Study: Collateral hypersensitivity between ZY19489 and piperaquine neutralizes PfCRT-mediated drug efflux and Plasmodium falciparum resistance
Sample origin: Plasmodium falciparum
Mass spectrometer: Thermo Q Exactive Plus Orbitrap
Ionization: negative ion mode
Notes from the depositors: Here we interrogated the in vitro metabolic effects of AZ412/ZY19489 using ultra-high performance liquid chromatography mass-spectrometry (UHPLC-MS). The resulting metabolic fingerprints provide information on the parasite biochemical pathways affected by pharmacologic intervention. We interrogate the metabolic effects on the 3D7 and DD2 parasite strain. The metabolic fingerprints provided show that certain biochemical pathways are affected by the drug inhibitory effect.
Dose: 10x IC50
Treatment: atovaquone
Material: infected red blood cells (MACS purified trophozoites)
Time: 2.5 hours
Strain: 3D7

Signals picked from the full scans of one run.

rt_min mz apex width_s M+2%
0.02 87.045 4.7e6 6 -
0.11 87.045 3.1e6 4 -
0.14 159.103 1.5e6 6 -
0.14 141.017 1.1e6 6 -
0.14 156.103 1.1e6 6 -
0.14 141.092 8.8e5 6 -
0.14 121.030 8.4e5 7 -
0.22 157.124 1.3e6 15 -
0.23 141.092 8.3e5 7 -
0.35 87.045 2.9e6 8 -
0.44 87.045 3.3e6 10 -
0.58 87.045 2.6e6 2 -
0.60 87.045 2.8e6 6 -
0.72 87.045 3.3e6 4 -
0.80 87.045 3.0e6 5 -
0.85 157.124 1.2e6 169 -
0.86 87.045 3.0e6 10 -
0.87 141.017 1.1e7 2 -
0.93 141.017 1.9e7 4 -
1.02 87.045 2.9e6 2 -
1.09 141.017 3.0e7 3 -
1.14 141.017 3.7e7 6 1
1.14 223.021 8.2e6 17 1
1.14 305.024 6.7e6 14 2
1.14 87.045 3.5e6 8 -
1.14 142.020 1.7e6 18 -
1.14 156.991 1.6e6 18 7
1.14 320.998 1.6e6 13 7
1.14 403.001 1.4e6 11 6
1.14 238.995 6.6e5 15 -
1.15 387.027 4.0e6 11 2
1.15 469.030 2.0e6 9 3
1.15 551.034 1.3e6 8 3
1.15 485.005 9.2e5 9 6
1.15 567.008 7.9e5 8 6
1.15 633.037 6.3e5 8 7
1.23 121.030 8.7e5 412 -
1.25 87.045 2.5e6 3 -
1.29 131.046 8.1e5 4 -
1.31 237.092 3.0e7 2 -
1.32 145.062 2.1e6 7 1
1.32 383.162 6.3e5 4 5
1.34 475.191 4.2e6 6 8
1.34 238.095 3.2e6 8 4
1.34 239.088 1.7e6 8 -
1.37 417.156 4.1e6 8 4
1.38 419.172 8.8e6 7 4
1.39 181.072 1.1e7 7 1
1.39 87.045 2.8e6 16 -
1.39 239.078 2.1e6 8 2
1.40 179.057 3.5e6 7 1
1.40 241.093 1.0e6 7 2
1.46 114.056 8.9e5 6 -
1.47 87.045 3.1e6 4 -
1.49 87.045 2.3e6 4 -
1.50 87.045 2.1e6 4 -
1.50 195.088 8.5e5 4 -
1.50 163.062 7.2e5 4 -
1.50 223.083 6.1e5 5 -
1.51 141.017 1.6e6 2 -
1.55 116.072 6.7e5 19 -
1.56 141.017 1.7e6 4 -
1.63 242.080 1.9e6 17 -
1.70 140.012 1.2e6 7 -
1.86 156.103 7.7e5 319 -
1.98 87.045 2.7e6 15 -
2.04 87.045 2.3e6 3 -
2.07 87.045 2.1e6 3 -
2.27 87.045 2.3e6 3 -
2.34 87.045 2.9e6 9 -
2.67 130.088 1.4e6 12 -
2.89 130.088 1.5e6 11 1
3.01 180.067 6.7e5 15 -
3.21 135.032 8.0e5 15 -
3.26 116.929 5.4e5 43 -
3.31 87.045 2.5e6 8 -
3.45 87.045 2.0e6 4 -
3.51 146.046 7.3e5 3 -
3.57 87.045 2.3e6 4 -
3.58 146.046 4.1e6 3 -
3.64 146.046 1.7e7 5 -
3.72 146.046 2.3e7 8 1
3.72 147.049 1.3e6 11 1
3.72 315.082 7.0e5 12 2
3.79 146.046 1.5e7 4 -
4.20 132.031 1.3e6 6 -
4.26 132.031 1.6e6 11 1
4.66 87.045 2.1e6 3 -
4.77 87.045 2.0e6 3 -
5.70 157.124 1.2e6 246 -
5.79 141.017 8.4e5 35 -
6.06 87.045 2.0e6 5 -
6.10 87.045 1.8e6 4 -
6.19 87.045 2.1e6 7 -
6.22 87.045 2.2e6 3 -
6.32 87.045 1.7e6 3 -
6.36 141.017 8.3e5 13 -
6.42 87.045 1.8e6 5 -
6.42 141.017 8.6e5 7 -
6.45 164.072 1.3e6 3 -
6.50 164.072 1.7e6 6 -
6.53 141.017 8.5e5 3 -
6.70 141.017 1.2e6 4 -
6.71 195.051 1.2e6 6 2
6.76 141.017 1.2e6 3 -
6.84 141.017 1.3e6 5 -
6.90 141.017 1.4e6 7 -
6.99 445.054 8.4e5 8 3
7.04 141.017 1.5e6 7 -
7.15 141.017 1.6e6 13 -
7.16 217.004 7.9e5 46 -
7.23 96.970 3.7e6 3 -
7.25 96.970 9.5e6 2 -
7.25 87.045 1.2e6 2 -
7.27 116.929 6.1e5 45 -
7.28 96.970 1.7e7 3 -
7.29 87.045 1.4e6 10 -
7.30 96.970 2.6e7 2 -
7.30 196.895 8.8e5 10 -
7.32 96.970 2.7e7 2 1
7.33 96.970 3.0e7 2 1
7.34 194.947 3.4e7 8 2
7.34 292.924 2.0e7 8 3
7.34 176.936 7.5e6 8 1
7.34 390.902 5.7e6 8 3
7.34 488.879 1.7e6 6 4
7.34 140.977 9.2e5 14 -
7.34 116.929 7.8e5 11 -
7.34 586.856 6.8e5 6 -
7.35 96.970 3.2e7 4 -
7.44 87.045 1.1e6 2 -
7.47 357.000 6.9e5 4 -
7.48 259.023 1.7e6 4 2
7.49 141.017 1.3e6 6 -
7.50 153.016 6.1e5 10 -
7.53 89.024 1.1e6 10 -
7.54 87.045 1.7e6 4 -
7.58 141.017 2.3e6 7 1
7.65 134.895 7.3e5 13 -
7.66 197.809 1.2e6 14 46
7.66 195.811 9.6e5 13 -
7.66 146.046 5.5e5 6 -
7.66 132.947 5.5e5 13 -
7.73 200.098 2.2e6 11 67
7.73 289.034 1.3e6 7 2
7.76 256.161 1.3e6 8 69
7.83 157.026 2.2e6 3 -
7.84 89.024 1.9e7 2 1
7.84 87.045 1.5e6 7 -
7.85 89.024 2.3e7 2 1
7.86 187.042 2.1e6 4 1
7.86 135.027 1.4e6 6 62
7.86 115.021 1.1e6 6 -
7.87 89.024 2.0e7 4 1
7.88 201.039 8.7e5 5 16
7.88 133.032 6.2e5 6 4
7.89 141.017 1.5e6 5 -
7.89 171.028 5.8e5 7 35
7.92 199.038 6.2e5 5 -
7.94 171.007 2.6e6 6 1
7.95 128.036 1.7e6 6 1
8.00 141.017 2.3e6 3 -
8.02 141.017 2.7e6 4 -
8.06 87.045 1.8e6 3 -
8.08 89.025 1.7e6 3 -
8.10 159.103 1.5e6 469 -
8.11 103.040 6.2e5 99 -
8.25 157.087 5.9e5 132 -
8.26 141.017 3.0e6 3 -
8.28 159.103 1.5e6 77 -
8.29 141.017 3.1e6 10 -
8.29 121.030 9.8e5 76 -
8.30 87.045 2.2e6 29 -
8.48 141.017 2.7e6 4 -
8.62 306.077 1.4e6 8 4
8.71 89.024 7.9e5 26 -
8.86 141.017 3.2e6 31 -
9.00 141.017 2.8e6 4 -
9.08 141.017 2.7e6 3 -
9.17 89.024 6.4e5 12 -
9.38 87.045 2.4e6 58 -
9.38 218.140 7.4e5 104 -
9.38 89.024 6.3e5 15 -
9.49 141.017 2.7e6 5 -
9.77 662.104 3.1e6 9 4
9.98 141.017 1.2e6 5 -
9.98 159.103 8.0e5 10 -
9.98 157.124 5.7e5 33 -
10.04 159.103 7.8e5 3 -
10.14 141.017 1.3e6 7 -
10.18 159.103 7.9e5 9 -
10.36 141.017 1.3e6 13 -
10.36 159.103 8.3e5 17 -
10.39 141.017 1.2e6 2 -
10.47 145.051 6.1e5 7 -
10.50 159.103 8.1e5 3 -
10.57 141.017 1.3e6 3 -
10.57 159.103 8.4e5 3 -
10.62 214.182 6.6e5 45 -
10.62 157.124 5.8e5 38 -
10.72 141.017 1.3e6 3 -
10.80 217.004 5.4e5 22 -
10.84 141.017 1.3e6 6 -
10.89 141.017 1.4e6 3 -
10.90 214.182 7.8e5 19 -
10.92 218.140 5.4e5 67 -
10.93 141.017 1.4e6 3 -
11.00 159.103 9.6e5 35 -
11.00 214.182 8.1e5 9 -
11.00 217.004 5.5e5 4 -
11.03 157.124 5.7e5 12 -
11.03 217.004 5.5e5 5 -
11.11 141.017 1.4e6 6 -
11.24 141.017 1.5e6 11 -
11.24 159.103 9.7e5 13 -
11.30 141.017 1.5e6 5 -
11.30 218.140 5.6e5 9 -
11.33 347.041 8.7e5 7 2
11.43 159.103 9.9e5 13 -
11.43 157.124 5.4e5 36 -
11.52 141.017 1.5e6 7 -
11.60 214.182 6.4e5 28 -
11.61 218.140 7.8e5 18 -
11.65 141.017 1.6e6 9 -
11.76 218.140 8.5e5 7 -
11.78 317.059 6.3e5 10 5
11.79 218.140 8.3e5 6 -
11.85 141.017 1.5e6 7 -
11.85 159.103 1.0e6 14 -
11.89 346.057 8.3e5 7 1
11.92 159.103 1.1e6 12 -
12.01 159.067 1.4e6 5 1
12.02 218.140 7.3e5 7 -
12.11 141.017 1.6e6 24 -
12.12 159.103 1.1e6 5 -
12.12 233.104 8.0e5 67 -
12.13 117.020 8.8e5 2 -
12.15 117.020 2.1e6 7 1
12.23 159.103 1.0e6 5 -
12.35 141.017 1.7e6 7 -
12.37 217.004 5.6e5 5 -
12.43 217.004 1.0e6 3 -
12.44 141.017 1.9e6 16 -
12.46 159.103 1.1e6 14 -
12.50 217.004 1.2e6 6 -
12.52 159.103 1.1e6 3 -
12.53 218.140 1.1e6 40 -
12.69 141.017 1.5e6 7 -
12.71 159.103 1.1e6 15 -
12.96 141.017 1.6e6 5 -
12.99 191.093 8.4e5 7 -
13.00 132.031 1.4e6 2 -
13.02 175.036 1.3e7 2 -
13.04 132.031 5.1e6 7 1
13.06 175.036 1.6e7 5 1
13.06 351.081 1.6e6 5 2
13.06 176.040 9.1e5 7 -
13.07 191.093 1.4e6 5 -
13.10 191.093 1.4e6 5 -
13.10 141.017 1.4e6 2 -
13.10 214.182 6.4e5 69 -
13.19 133.015 1.3e6 4 -
13.20 159.103 1.2e6 25 -
13.22 214.182 7.2e5 10 -
13.27 247.025 8.4e5 5 14
13.27 134.018 5.3e5 7 -
13.28 133.015 1.1e7 6 1
13.28 246.029 6.5e5 9 14
13.28 115.004 5.8e5 7 -
13.34 133.015 7.1e6 3 -
13.35 218.140 7.7e5 8 -
13.35 214.182 6.8e5 8 -
13.35 147.030 6.1e5 6 -
13.38 611.147 4.6e6 7 8
13.52 261.074 7.5e5 5 -
13.53 141.017 1.8e6 18 -
13.53 145.087 6.9e5 39 -
13.53 217.004 6.8e5 11 -
13.55 174.957 6.6e5 8 -
13.61 217.004 7.4e5 4 -
13.62 129.020 6.5e5 6 -
13.66 217.004 7.5e5 3 -
13.67 145.015 2.5e6 4 1
13.69 145.015 2.6e6 5 1
13.73 141.017 1.6e6 16 -
13.73 217.004 8.3e5 4 -
13.76 191.093 3.1e6 10 1
13.76 159.103 1.2e6 33 -
13.76 218.140 8.4e5 30 -
13.77 217.004 8.1e5 7 -
13.78 174.957 1.6e6 11 -
13.86 565.050 1.8e6 6 4
13.89 606.076 8.5e5 8 6
13.89 217.004 7.3e5 4 -
13.92 156.947 8.9e5 4 -
13.93 174.957 2.0e7 2 -
13.93 159.103 1.2e6 12 -
13.94 200.954 6.7e5 2 -
13.94 226.146 5.5e5 39 -
13.95 372.904 5.3e5 49 -
13.96 338.990 6.7e5 9 -
13.99 174.957 1.0e8 4 -
14.00 210.983 7.6e5 7 -
14.00 214.969 5.3e5 13 -
14.01 358.908 2.8e6 7 2
14.02 174.957 1.1e8 5 1
14.02 350.922 5.6e7 9 3
14.02 526.886 2.2e7 8 4
14.02 184.986 9.4e6 7 2
14.02 702.851 5.9e6 7 4
14.02 360.951 4.9e6 6 4
14.02 200.954 1.8e6 9 -
14.02 370.980 7.2e5 5 -
14.02 536.915 7.2e5 6 5
14.02 790.834 6.0e5 7 -
14.02 156.946 1.4e7 6 -
14.02 374.880 2.5e6 8 3
14.02 878.816 9.2e5 7 4
14.02 534.872 9.0e5 9 -
14.02 357.911 7.6e5 7 -
14.02 726.809 7.4e5 6 5
14.04 550.844 1.1e6 7 -
14.09 742.071 6.0e5 6 6
14.10 156.946 1.2e7 6 -
14.12 403.833 5.4e5 31 -
14.14 214.182 8.7e5 9 -
14.17 218.140 6.9e5 7 -
14.20 191.020 6.1e5 10 -
14.21 194.928 1.7e6 2 -
14.21 214.182 1.2e6 6 -
14.25 194.928 6.2e6 3 8
14.26 272.925 5.0e6 7 4
14.26 448.890 1.3e6 6 2
14.26 115.040 5.4e5 10 -
14.31 173.083 8.7e5 7 -
14.31 246.063 6.9e5 5 -
14.32 156.946 3.1e6 3 -
14.33 155.072 3.7e6 6 -
14.34 298.071 6.0e5 6 -
14.34 166.976 5.7e5 2 -
14.35 264.943 7.9e5 5 4
14.37 173.083 1.4e6 4 -
14.39 155.072 4.2e6 4 1
14.39 166.976 1.4e6 4 -
14.39 159.103 1.2e6 23 -
14.39 111.082 9.7e5 9 -
14.39 218.140 7.6e5 19 -
14.40 165.020 1.2e6 3 -
14.40 131.072 8.3e5 7 -
14.40 196.939 5.3e5 57 -
14.47 173.083 1.4e6 4 -
14.47 159.103 1.2e6 6 -
14.48 426.024 1.7e6 6 2
14.48 175.098 1.1e6 2 -
14.53 145.087 2.3e6 3 -
14.54 174.957 1.5e7 23 -
14.54 175.098 2.4e6 5 1
14.56 155.072 2.3e6 3 -
14.57 145.087 4.8e6 2 1
14.57 143.035 9.4e5 2 -
14.57 218.140 7.2e5 4 -
14.59 155.072 2.8e6 16 -
14.60 145.087 5.3e6 6 1
14.61 143.035 5.6e6 2 -
14.63 156.946 1.3e6 11 -
14.64 143.035 6.6e6 5 1
14.78 159.103 1.4e6 26 -
14.78 218.140 7.6e5 19 -
14.78 226.146 6.3e5 91 -
14.84 232.156 5.9e5 18 -
14.88 156.947 1.1e6 18 -
14.89 357.157 7.0e6 6 2
14.89 297.135 3.1e6 6 1
14.89 343.141 9.5e5 6 -
14.95 174.957 9.4e6 9 -
15.00 218.140 7.3e5 35 -
15.04 305.046 1.6e6 5 6
15.05 357.157 1.0e7 7 2
15.05 297.135 4.1e6 7 1
15.05 343.141 1.4e6 7 1
15.06 159.103 3.4e6 8 -
15.09 174.957 9.1e6 10 -
15.14 265.128 9.7e5 10 -
15.15 203.110 1.8e6 8 13
15.15 273.114 9.0e5 8 8
15.15 272.117 6.4e5 8 13
15.15 247.117 5.7e5 9 26
15.16 159.103 3.4e7 8 1
15.16 157.088 3.5e6 4 -
15.16 160.106 3.0e6 8 -
15.16 319.214 7.2e5 5 -
15.16 327.200 6.6e5 5 -
15.18 157.088 3.6e6 8 3
15.22 165.020 1.4e6 4 -
15.25 288.183 1.9e6 15 -
15.26 187.098 6.0e5 10 -
15.28 357.157 4.6e7 6 3
15.28 297.135 1.3e7 4 1
15.28 174.957 1.1e7 12 -
15.28 145.087 4.7e6 2 -
